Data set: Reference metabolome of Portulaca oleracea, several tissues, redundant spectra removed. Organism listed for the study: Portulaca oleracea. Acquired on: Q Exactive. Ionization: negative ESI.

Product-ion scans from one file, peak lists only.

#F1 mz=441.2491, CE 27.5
m/z 59.013 / 100, 71.013 / 11, 85.028 / 5, 101.023 / 6, 113.023 / 5, 399.239 / 5.

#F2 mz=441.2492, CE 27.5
m/z 59.013 / 100.

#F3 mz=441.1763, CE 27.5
m/z 59.013 / 100, 71.012 / 77, 85.028 / 20, 89.023 / 73, 101.023 / 49, 109.028 / 10, 113.023 / 27, 119.034 / 35, 133.065 / 15, 139.075 / 20, 161.024 / 21, 161.045 / 11, 175.039 / 17, 179.034 / 13, 323.076 / 16, 330.131 / 31, 331.139 / 16, 441.177 / 85.

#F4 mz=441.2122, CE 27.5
m/z 59.012 / 64, 71.013 / 65, 72.992 / 17, 88.987 / 90, 115.003 / 25, 133.013 / 21, 153.091 / 17, 165.128 / 12, 171.102 / 37, 193.083 / 14, 197.117 / 11, 209.118 / 46, 233.116 / 50, 251.126 / 10, 289.180 / 11, 307.192 / 100, 325.202 / 93, 351.215 / 36.

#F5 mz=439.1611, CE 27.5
m/z 122.036 / 5, 149.023 / 16, 150.031 / 36, 164.047 / 4, 165.018 / 16, 165.055 / 49, 180.042 / 18, 195.065 / 100, 196.069 / 4, 331.119 / 9, 391.139 / 16, 439.164 / 4.

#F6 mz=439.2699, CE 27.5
m/z 78.958 / 7, 85.028 / 5, 154.999 / 5, 161.045 / 18, 277.217 / 100, 278.220 / 8.

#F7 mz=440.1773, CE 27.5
m/z 59.013 / 29, 61.987 / 100.

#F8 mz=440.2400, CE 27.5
m/z 59.013 / 7, 84.044 / 12, 96.959 / 5, 98.024 / 64, 109.040 / 8, 111.044 / 9, 115.075 / 10, 127.050 / 40, 128.034 / 17, 130.087 / 8, 145.061 / 100, 156.102 / 14, 158.118 / 9, 161.024 / 7, 162.027 / 5, 440.240 / 84.

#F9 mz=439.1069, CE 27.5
m/z 79.956 / 54, 95.951 / 15, 96.959 / 95, 110.975 / 5, 439.106 / 100.

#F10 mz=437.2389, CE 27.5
m/z 59.013 / 100, 71.013 / 5, 96.959 / 4, 101.023 / 4, 335.207 / 10.

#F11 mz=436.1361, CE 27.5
m/z 59.013 / 18, 61.987 / 100, 96.959 / 5, 122.060 / 6, 132.045 / 13, 152.071 / 19, 297.124 / 7, 341.114 / 19, 373.140 / 21.

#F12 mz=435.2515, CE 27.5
m/z 78.958 / 55, 96.968 / 6, 152.995 / 100, 435.252 / 6.

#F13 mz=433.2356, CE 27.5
m/z 78.958 / 50, 96.968 / 6, 152.995 / 100, 171.006 / 5, 433.236 / 6.

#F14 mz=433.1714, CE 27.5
m/z 57.033 / 16, 59.013 / 100, 71.013 / 57, 72.992 / 8, 75.008 / 9, 85.028 / 14, 89.023 / 41, 101.023 / 32, 107.049 / 8, 113.023 / 16, 119.034 / 15, 151.039 / 12, 191.107 / 14, 195.050 / 10, 195.139 / 11, 239.129 / 22, 345.119 / 15, 433.169 / 38.

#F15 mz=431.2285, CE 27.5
m/z 59.012 / 100, 71.013 / 11, 85.028 / 4, 101.023 / 9, 113.023 / 5, 161.045 / 9, 371.207 / 21.

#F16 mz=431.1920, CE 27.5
m/z 59.013 / 100, 71.012 / 46, 73.028 / 50, 83.013 / 16, 85.028 / 5, 89.023 / 11, 101.023 / 51, 113.023 / 12, 119.034 / 4, 143.034 / 5, 149.044 / 4, 161.045 / 12, 431.194 / 16.

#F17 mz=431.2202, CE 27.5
m/z 78.958 / 55, 96.968 / 7, 152.995 / 100, 431.220 / 4.

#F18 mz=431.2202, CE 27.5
m/z 78.958 / 64, 96.968 / 6, 152.995 / 100, 431.220 / 10.

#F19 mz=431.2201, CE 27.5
m/z 78.958 / 51, 96.968 / 6, 152.995 / 100, 431.220 / 5.

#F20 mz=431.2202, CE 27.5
m/z 78.958 / 60, 96.968 / 8, 152.995 / 100.

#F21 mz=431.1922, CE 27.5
m/z 59.013 / 65, 71.013 / 28, 85.028 / 7, 89.023 / 26, 99.044 / 30, 101.023 / 13, 113.023 / 10, 119.034 / 11, 189.128 / 5, 207.138 / 33, 251.129 / 100, 252.132 / 8, 431.191 / 47.

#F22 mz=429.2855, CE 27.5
m/z 59.012 / 100, 78.958 / 5, 152.995 / 9, 295.228 / 11.

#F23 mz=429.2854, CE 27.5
m/z 59.012 / 100, 70.000 / 5, 78.958 / 17, 152.995 / 28, 171.005 / 4, 295.227 / 9.

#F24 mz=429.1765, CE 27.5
m/z 58.005 / 4, 59.013 / 100, 71.013 / 52, 85.028 / 7, 89.023 / 68, 95.013 / 4, 99.044 / 8, 101.023 / 32, 113.023 / 20, 119.034 / 33, 143.034 / 5, 161.045 / 6, 161.133 / 28, 179.055 / 8, 205.123 / 62, 249.113 / 84, 250.116 / 6, 429.177 / 25.

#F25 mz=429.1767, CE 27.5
m/z 59.013 / 100, 71.013 / 19, 73.028 / 21, 83.013 / 5, 89.023 / 5, 101.023 / 16, 113.023 / 6, 163.112 / 5, 207.102 / 13, 387.165 / 9, 429.177 / 75.

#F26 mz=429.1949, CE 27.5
m/z 99.925 / 5, 115.920 / 100, 116.920 / 5, 116.928 / 6, 172.954 / 4.

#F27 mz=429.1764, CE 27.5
m/z 58.005 / 4, 59.012 / 100, 71.013 / 54, 85.028 / 11, 89.023 / 78, 99.044 / 7, 101.023 / 31, 113.023 / 23, 119.034 / 31, 143.034 / 6, 161.045 / 4, 161.133 / 10, 179.055 / 11, 205.122 / 12, 249.113 / 98, 250.117 / 7, 429.177 / 8.

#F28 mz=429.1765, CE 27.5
m/z 58.005 / 5, 59.013 / 100, 71.013 / 52, 72.992 / 5, 85.028 / 10, 89.023 / 62, 99.044 / 6, 101.023 / 30, 113.023 / 21, 119.034 / 30, 143.033 / 5, 161.045 / 5, 161.133 / 19, 179.055 / 7, 205.123 / 60, 249.113 / 57, 429.176 / 17.

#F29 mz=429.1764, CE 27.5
m/z 59.012 / 100, 71.012 / 40, 85.028 / 8, 89.023 / 48, 95.012 / 4, 99.044 / 6, 101.023 / 22, 113.023 / 17, 119.034 / 21, 161.133 / 22, 179.055 / 6, 205.123 / 45, 249.113 / 73, 250.117 / 6, 343.092 / 4, 429.176 / 57.

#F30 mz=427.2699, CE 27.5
m/z 59.013 / 100, 71.012 / 11, 293.213 / 8, 311.223 / 50, 312.227 / 6.

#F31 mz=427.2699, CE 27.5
m/z 59.012 / 100, 61.987 / 7, 71.013 / 7, 293.213 / 11, 311.223 / 24.

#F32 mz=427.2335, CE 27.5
m/z 59.013 / 11, 71.013 / 28, 72.992 / 11, 115.003 / 17, 121.028 / 10, 133.013 / 11, 195.138 / 7, 293.212 / 10, 311.223 / 100, 312.227 / 7, 409.222 / 6, 427.231 / 5.

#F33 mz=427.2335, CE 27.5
m/z 59.013 / 43, 61.987 / 4, 71.012 / 24, 72.992 / 5, 181.123 / 11, 293.212 / 7, 311.223 / 100, 312.226 / 10.

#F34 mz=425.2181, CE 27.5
m/z 71.013 / 34, 72.992 / 9, 115.002 / 14, 133.013 / 7, 291.196 / 22, 309.207 / 100, 310.210 / 10.

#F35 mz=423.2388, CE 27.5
m/z 59.013 / 100.

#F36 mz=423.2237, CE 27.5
m/z 59.012 / 100.

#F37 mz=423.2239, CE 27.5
m/z 59.012 / 100.

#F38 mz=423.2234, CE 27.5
m/z 55.018 / 8, 59.012 / 89, 71.012 / 100, 73.028 / 30, 83.012 / 22, 85.028 / 42, 89.023 / 45, 99.008 / 13, 101.023 / 85, 111.008 / 9, 113.023 / 30, 125.023 / 7, 131.034 / 33, 149.044 / 12, 161.045 / 25, 291.181 / 93, 292.185 / 8, 423.223 / 70.

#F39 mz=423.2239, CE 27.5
m/z 55.018 / 4, 59.013 / 30, 71.013 / 57, 73.028 / 20, 83.013 / 13, 85.028 / 28, 89.023 / 13, 99.008 / 11, 101.023 / 51, 113.023 / 22, 131.034 / 5, 159.029 / 5, 161.045 / 23, 291.181 / 100, 292.185 / 8, 423.222 / 16.

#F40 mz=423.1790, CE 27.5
m/z 59.013 / 47, 71.012 / 11, 73.028 / 13, 85.028 / 6, 101.023 / 12, 135.044 / 8, 142.029 / 22, 163.039 / 8, 164.047 / 16, 170.024 / 20, 176.047 / 9, 202.050 / 100, 312.063 / 6, 330.110 / 6, 345.134 / 7, 357.135 / 6, 375.145 / 56, 423.174 / 10.

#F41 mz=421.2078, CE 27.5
m/z 59.012 / 100.

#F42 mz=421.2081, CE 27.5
m/z 59.012 / 100, 71.012 / 5, 101.023 / 5, 319.176 / 14, 361.186 / 10.

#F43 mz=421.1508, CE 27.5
m/z 59.013 / 35, 71.013 / 21, 101.023 / 10, 113.023 / 11, 135.044 / 17, 155.107 / 36, 161.024 / 12, 163.039 / 35, 164.047 / 23, 192.042 / 12, 199.097 / 17, 207.066 / 64, 217.107 / 25, 219.066 / 12, 259.119 / 58, 301.129 / 13, 373.129 / 55, 377.182 / 100.

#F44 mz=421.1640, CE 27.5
m/z 59.013 / 38, 69.033 / 13, 70.029 / 12, 71.012 / 12, 71.049 / 14, 72.992 / 10, 89.023 / 9, 99.044 / 8, 101.023 / 8, 130.032 / 8, 146.081 / 89, 185.008 / 10, 217.122 / 14, 259.118 / 9, 277.123 / 100, 278.125 / 8, 377.182 / 15, 421.167 / 20.

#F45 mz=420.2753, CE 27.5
m/z 121.028 / 100, 122.032 / 4, 420.275 / 55.

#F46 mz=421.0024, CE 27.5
m/z 85.028 / 20, 87.007 / 34, 111.008 / 100, 129.019 / 5, 191.019 / 84.

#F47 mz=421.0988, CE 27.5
m/z 59.013 / 60, 71.013 / 47, 75.007 / 19, 81.033 / 20, 85.028 / 32, 93.033 / 21, 108.021 / 23, 109.028 / 80, 113.023 / 32, 137.023 / 42, 153.018 / 100, 155.107 / 16, 207.066 / 16, 249.061 / 42, 259.119 / 16, 267.072 / 41, 377.181 / 19, 387.093 / 17.

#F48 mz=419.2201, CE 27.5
m/z 78.958 / 53, 96.968 / 7, 152.995 / 100, 171.005 / 5, 419.220 / 5.

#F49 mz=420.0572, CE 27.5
m/z 59.012 / 5, 61.987 / 100, 109.028 / 5, 159.044 / 7.

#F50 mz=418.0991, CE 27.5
m/z 59.012 / 40, 61.987 / 100, 69.033 / 7, 71.012 / 5, 185.008 / 4, 266.069 / 6, 281.093 / 14.

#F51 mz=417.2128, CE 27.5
m/z 59.012 / 100, 71.013 / 19, 73.028 / 14, 85.028 / 4, 89.023 / 6, 101.023 / 12, 113.023 / 6, 195.138 / 8, 357.192 / 7, 375.202 / 17, 417.213 / 48.

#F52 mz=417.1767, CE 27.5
m/z 59.013 / 8, 109.028 / 4, 123.008 / 5, 137.023 / 16, 151.003 / 26, 166.026 / 69, 167.033 / 6, 177.018 / 4, 181.050 / 100, 182.053 / 5, 387.108 / 17, 402.132 / 14.

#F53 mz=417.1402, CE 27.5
m/z 59.012 / 100, 71.013 / 5, 123.008 / 4, 138.031 / 9, 153.055 / 8.

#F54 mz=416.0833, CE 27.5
m/z 56.025 / 4, 59.013 / 32, 60.016 / 7, 61.987 / 12, 71.012 / 17, 85.028 / 15, 87.008 / 5, 89.023 / 16, 101.024 / 11, 109.028 / 5, 113.023 / 8, 119.034 / 7, 127.039 / 5, 191.055 / 100, 191.106 / 5, 192.058 / 6, 192.111 / 8, 406.171 / 5.

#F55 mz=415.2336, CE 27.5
m/z 59.013 / 100, 71.013 / 13, 73.028 / 5, 89.023 / 10, 101.023 / 9, 113.023 / 6, 119.034 / 4.

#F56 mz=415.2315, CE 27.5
m/z 74.990 / 7, 77.005 / 75, 337.217 / 100, 338.221 / 13, 415.231 / 13.

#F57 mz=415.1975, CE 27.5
m/z 59.013 / 100.

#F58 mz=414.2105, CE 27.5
m/z 61.987 / 100, 329.234 / 5, 414.209 / 10.

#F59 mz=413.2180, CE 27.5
m/z 59.012 / 100, 71.013 / 8, 85.028 / 5, 101.023 / 6, 371.207 / 10.

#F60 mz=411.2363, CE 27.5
m/z 59.012 / 6, 139.112 / 5, 165.128 / 17, 171.102 / 12, 183.138 / 4, 193.084 / 21, 211.133 / 20, 221.115 / 10, 229.144 / 12, 231.100 / 10, 233.115 / 100, 234.119 / 6, 249.112 / 12, 251.126 / 25, 329.233 / 52, 330.235 / 5, 351.215 / 70, 352.218 / 8.

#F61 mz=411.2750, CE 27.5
m/z 59.012 / 100, 152.995 / 5.

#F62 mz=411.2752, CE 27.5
m/z 59.013 / 100, 78.958 / 5, 152.995 / 4.

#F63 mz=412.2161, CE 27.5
m/z 120.011 / 100.

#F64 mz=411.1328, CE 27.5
m/z 79.956 / 7, 95.951 / 100, 96.959 / 27, 164.014 / 8, 231.069 / 6, 233.085 / 19, 411.133 / 91.

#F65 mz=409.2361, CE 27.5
m/z 78.958 / 55, 96.968 / 6, 152.995 / 100, 409.236 / 9.

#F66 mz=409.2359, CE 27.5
m/z 78.958 / 70, 96.968 / 6, 152.995 / 100, 409.236 / 13.

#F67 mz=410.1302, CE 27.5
m/z 59.012 / 31, 61.987 / 100, 71.012 / 6, 96.959 / 10, 101.023 / 6.

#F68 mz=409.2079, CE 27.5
m/z 59.012 / 100, 307.176 / 8.

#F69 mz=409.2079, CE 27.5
m/z 59.012 / 100, 71.013 / 5, 307.176 / 10.

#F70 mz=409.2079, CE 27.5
m/z 59.013 / 100, 69.033 / 4.

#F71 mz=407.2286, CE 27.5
m/z 59.013 / 100, 71.013 / 10, 73.028 / 6, 85.028 / 7, 101.023 / 12, 113.023 / 4, 407.228 / 89.

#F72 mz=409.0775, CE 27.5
m/z 59.013 / 11, 69.033 / 100, 97.028 / 19, 99.008 / 26, 141.018 / 10, 185.008 / 41, 223.061 / 5.

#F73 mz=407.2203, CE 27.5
m/z 78.958 / 100, 96.968 / 9, 152.995 / 88, 171.006 / 66.

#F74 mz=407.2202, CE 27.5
m/z 78.958 / 48, 96.968 / 7, 152.995 / 100, 171.006 / 4, 407.220 / 6.
